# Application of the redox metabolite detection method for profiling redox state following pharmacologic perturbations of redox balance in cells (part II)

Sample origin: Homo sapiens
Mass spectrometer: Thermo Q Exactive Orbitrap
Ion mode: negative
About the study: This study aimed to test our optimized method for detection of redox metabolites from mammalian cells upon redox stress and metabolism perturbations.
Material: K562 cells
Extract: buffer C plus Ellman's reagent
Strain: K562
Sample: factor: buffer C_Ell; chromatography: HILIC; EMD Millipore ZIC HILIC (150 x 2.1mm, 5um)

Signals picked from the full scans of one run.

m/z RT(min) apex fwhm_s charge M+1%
300.112 5.66 7.7e4 6 - -
321.001 5.66 7.5e4 6 - -
236.106 5.66 5.9e4 6 - -
71.014 5.69 6.7e5 30 - -
456.940 5.69 3.5e5 19 1 24
89.035 5.69 3.4e5 15 - -
241.218 5.69 1.6e5 33 - -
620.066 5.69 8.3e4 13 - -
275.973 5.69 8.2e4 9 - -
293.176 5.73 4.8e5 47 - -
421.227 5.73 4.8e5 26 - -
276.044 5.73 1.3e5 4 - -
459.328 5.73 1.1e5 25 - -
235.171 5.73 1.1e5 10 - -
297.883 5.73 9.9e4 20 - -
418.943 5.73 9.8e4 34 - -
269.249 5.73 9.4e4 13 - -
628.038 5.73 8.3e4 40 - -
628.943 5.73 7.5e4 9 - -
242.177 5.73 7.1e4 6 - -
373.961 5.73 6.7e4 6 - -
89.047 5.77 6.8e5 9 - -
130.082 5.77 5.6e5 9 - -
132.092 5.77 3.8e5 17 - -
417.951 5.77 2.4e5 27 - -
247.063 5.77 2.2e5 12 - -
125.047 5.77 1.4e5 11 - -
177.092 5.77 1.3e5 15 - -
238.128 5.77 1.1e5 29 - -
522.912 5.77 8.7e4 11 - -
238.109 5.77 7.8e4 6 - -
288.930 5.77 7.4e4 6 - -
229.959 5.77 6.7e4 4 - -
223.029 5.77 6.6e4 11 - -
246.067 5.78 6.9e4 11 - -
137.105 5.80 1.1e6 15 - -
131.085 5.80 3.3e5 15 - -
129.092 5.80 2.3e5 171 - -
132.094 5.80 2.1e5 15 - -
129.056 5.80 2.0e5 52 - -
144.030 5.80 1.6e5 19 - -
820.576 5.80 1.4e5 28 - -
606.959 5.80 1.3e5 5 - -
226.084 5.80 1.2e5 14 - -
379.098 5.80 1.0e5 6 - -
319.598 5.80 8.7e4 6 - -
426.952 5.80 7.7e4 6 - -
306.967 5.80 7.3e4 9 - -
323.157 5.80 7.1e4 6 - -
432.921 5.80 6.8e4 16 - -
570.025 5.80 6.6e4 9 - -
270.975 5.80 5.7e4 9 - -
294.994 5.82 2.0e5 16 - -
237.125 5.84 7.9e5 57 - -
333.092 5.84 4.5e5 24 1 15
458.903 5.84 1.6e5 48 1 8
264.161 5.84 1.6e5 52 - -
263.095 5.84 1.5e5 13 - -
185.112 5.84 1.3e5 32 - -
231.982 5.84 1.2e5 6 - -
151.040 5.84 1.1e5 39 - -
143.072 5.84 1.1e5 37 - -
130.047 5.84 1.0e5 13 - -
227.004 5.84 7.1e4 9 - -
290.041 5.84 6.9e4 9 - -
249.150 5.84 6.8e4 6 - -
394.987 5.86 2.5e5 16 - -
480.073 5.86 1.1e5 11 1 9
116.072 5.87 4.8e5 15 - -
99.009 5.87 3.3e5 15 - -
178.072 5.87 2.5e5 11 - -
422.231 5.87 1.3e5 23 - -
267.074 5.87 8.6e4 9 - -
218.104 5.87 7.8e4 11 - -
167.994 5.87 7.1e4 19 - -
426.968 5.87 7.0e4 11 - -
261.062 5.87 6.6e4 7 - -
288.053 5.87 6.1e4 9 - -
165.077 5.91 6.0e5 13 - -
288.041 5.91 1.8e5 34 - -
174.077 5.91 1.0e5 22 - -
179.056 5.91 1.0e5 32 - -
365.091 5.91 9.7e4 14 - -
265.148 5.91 8.4e4 23 - -
151.981 5.91 7.1e4 13 - -
534.026 5.91 6.9e4 12 - -
262.098 5.91 6.1e4 9 - -
338.074 5.91 5.9e4 23 - -
142.999 5.94 8.8e5 9 - -
143.108 5.94 8.2e5 209 - -
112.988 5.94 3.5e5 6 - -
78.986 5.94 2.2e5 32 - -
90.971 5.94 1.0e5 32 - -
158.127 5.94 1.0e5 30 - -
411.142 5.94 6.9e4 5 - -
169.087 5.94 6.9e4 11 - -
172.025 5.94 6.8e4 22 - -
85.030 5.98 7.7e5 15 - -
166.023 5.98 1.2e5 30 - -
612.948 5.98 9.6e4 14 1 45
145.051 5.98 7.8e4 17 - -
131.024 5.98 7.8e4 24 - -
171.066 5.98 7.7e4 35 - -
154.088 5.98 7.6e4 24 - -
135.945 5.98 7.1e4 28 - -
110.025 5.98 7.0e4 26 - -
105.019 5.98 6.6e4 26 - -
185.082 5.98 6.4e4 9 - -
167.058 5.98 6.1e4 9 - -
199.991 5.98 6.0e4 11 - -
321.985 5.98 5.8e4 6 - -
133.014 5.98 5.8e4 22 - -
226.997 6.02 6.6e5 19 1 10
112.988 6.02 6.2e5 6 - -
429.153 6.02 2.2e5 19 - -
322.060 6.02 1.3e5 15 - -
134.047 6.02 9.8e4 26 - -
265.057 6.02 8.8e4 9 - -
152.035 6.02 7.7e4 30 - -
376.090 6.02 6.6e4 11 - -
114.020 6.02 6.1e4 26 - -
225.065 6.04 3.3e5 19 1 17
340.071 6.04 2.0e5 15 - -
129.039 6.05 8.5e5 11 - -
608.975 6.05 1.9e5 21 - -
364.053 6.05 1.6e5 17 - -
115.040 6.05 1.3e5 35 - -
643.021 6.05 1.1e5 18 1 31
384.098 6.05 8.2e4 12 - -
414.171 6.05 8.2e4 14 - -
415.010 6.05 6.7e4 23 - -
355.053 6.07 1.2e5 28 - -
344.043 6.07 5.7e4 12 - -
347.026 6.09 1.0e6 15 1 16
399.082 6.09 2.0e5 12 1 15
194.991 6.09 1.2e5 19 - -
148.034 6.09 9.3e4 24 - -
856.891 6.09 7.9e4 15 - -
112.012 6.09 7.6e4 19 - -
235.040 6.09 7.2e4 31 - -
203.073 6.09 6.5e4 11 - -
188.036 6.09 6.0e4 17 - -
628.943 6.09 5.6e4 32 - -
369.008 6.11 7.4e4 14 - -
214.120 6.12 5.8e5 17 - -
145.014 6.12 3.8e5 37 - -
102.020 6.12 3.4e5 24 - -
154.058 6.12 3.3e5 19 - -
163.025 6.12 2.3e5 28 - -
116.051 6.12 1.3e5 17 - -
287.008 6.12 1.1e5 17 - -
290.945 6.12 9.8e4 16 - -
349.059 6.12 9.2e4 11 - -
154.015 6.12 7.7e4 26 - -
204.080 6.12 7.5e4 13 - -
213.116 6.12 7.4e4 9 - -
377.100 6.12 7.0e4 13 - -
834.905 6.12 6.7e4 28 - -
260.060 6.12 6.7e4 9 - -
320.082 6.12 5.9e4 12 - -
392.037 6.12 5.7e4 10 - -
321.047 6.14 8.1e4 16 - -
233.031 6.16 1.1e6 27 1 11
85.030 6.16 8.7e5 48 - -
112.988 6.16 7.8e5 19 - -
115.077 6.16 4.6e5 214 - -
83.014 6.16 2.3e5 35 - -
87.045 6.16 2.1e5 162 - -
354.108 6.16 2.0e5 17 - -
100.040 6.16 8.6e4 22 - -
115.004 6.16 8.5e4 24 - -
405.030 6.16 6.1e4 16 - -
324.034 6.18 2.2e5 18 - -
567.973 6.18 1.1e5 24 1 26
128.030 6.20 1.7e5 9 - -
280.044 6.20 1.6e5 19 - -
250.034 6.20 1.3e5 17 - -
272.026 6.20 1.2e5 15 - -
177.041 6.20 1.1e5 28 - -
250.145 6.20 1.0e5 21 - -
268.044 6.20 8.9e4 24 - -
288.060 6.20 8.3e4 13 - -
475.059 6.20 6.8e4 14 - -
264.013 6.20 6.2e4 17 - -
342.097 6.23 4.8e5 15 2 47
150.017 6.23 4.6e5 17 - -
270.102 6.23 1.5e5 30 - -
148.063 6.23 1.0e5 15 - -
190.010 6.23 7.0e4 17 - -
191.039 6.23 6.9e4 24 - -
685.205 6.25 5.3e5 17 - -
146.966 6.27 2.9e5 13 - -
183.987 6.27 1.6e5 15 - -
352.214 6.27 1.0e5 23 1 21
213.997 6.27 9.1e4 15 - -
213.013 6.31 6.7e5 13 - -
686.208 6.31 1.9e5 14 1 32
411.128 6.31 1.8e5 11 1 19
525.119 6.31 1.3e5 29 - -
273.076 6.31 7.6e4 9 - -
